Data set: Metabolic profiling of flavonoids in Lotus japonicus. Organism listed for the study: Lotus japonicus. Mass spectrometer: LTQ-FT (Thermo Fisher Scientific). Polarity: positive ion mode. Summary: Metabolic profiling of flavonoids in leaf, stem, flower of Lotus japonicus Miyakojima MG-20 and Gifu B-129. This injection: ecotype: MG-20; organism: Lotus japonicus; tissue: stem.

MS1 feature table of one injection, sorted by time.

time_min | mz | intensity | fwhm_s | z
39.72 | 773.1625 | 7.3e3 | 8 | -
39.73 | 309.9975 | 1.8e4 | 7 | 1
39.75 | 619.8009 | 1.0e4 | 9 | 2
39.76 | 1261.5811 | 1.5e4 | 9 | 1
39.76 | 640.2232 | 8.5e3 | 10 | -
39.76 | 619.2020 | 7.6e3 | 8 | -
39.78 | 690.2576 | 2.7e4 | 8 | 1
39.78 | 1077.5460 | 1.3e4 | 8 | 1
39.80 | 853.2519 | 1.9e4 | 9 | 1
39.80 | 605.1863 | 9.5e3 | 9 | 1
39.82 | 893.1835 | 1.4e4 | 8 | 1
39.82 | 885.1893 | 9.6e3 | 8 | -
39.83 | 235.1803 | 2.2e4 | 15 | -
39.83 | 723.2868 | 1.1e4 | 21 | -
39.85 | 453.1754 | 1.3e4 | 10 | 1
39.85 | 562.3413 | 8.7e3 | 30 | -
39.92 | 697.3075 | 2.0e4 | 9 | 1
39.92 | 309.9974 | 2.0e4 | 5 | -
39.95 | 720.2679 | 1.6e4 | 10 | 1
39.98 | 458.1655 | 9.4e3 | 10 | -
40.00 | 309.9975 | 2.2e4 | 14 | -
40.02 | 700.2442 | 1.0e4 | 8 | -
40.03 | 393.1099 | 9.6e3 | 5 | -
40.03 | 1275.5961 | 8.2e3 | 8 | -
40.05 | 959.5200 | 2.6e4 | 9 | 1
40.05 | 308.0005 | 2.1e4 | 37 | -
40.05 | 627.2856 | 1.6e4 | 9 | 1
40.05 | 1091.5622 | 1.5e4 | 8 | 1
40.05 | 1151.3954 | 1.1e4 | 7 | -
40.05 | 785.2237 | 9.0e3 | 9 | -
40.06 | 425.0529 | 1.1e4 | 14 | -
40.06 | 779.2063 | 8.8e3 | 10 | 1
40.06 | 806.1726 | 7.5e3 | 7 | -
40.08 | 803.1730 | 2.7e4 | 8 | 1
40.08 | 388.1551 | 2.7e4 | 9 | -
40.08 | 235.1802 | 2.5e4 | 7 | 1
40.08 | 689.1990 | 1.8e4 | 9 | 1
40.08 | 435.0440 | 1.7e4 | 11 | -
40.10 | 437.0426 | 1.1e4 | 12 | -
40.10 | 393.1101 | 1.0e4 | 8 | -
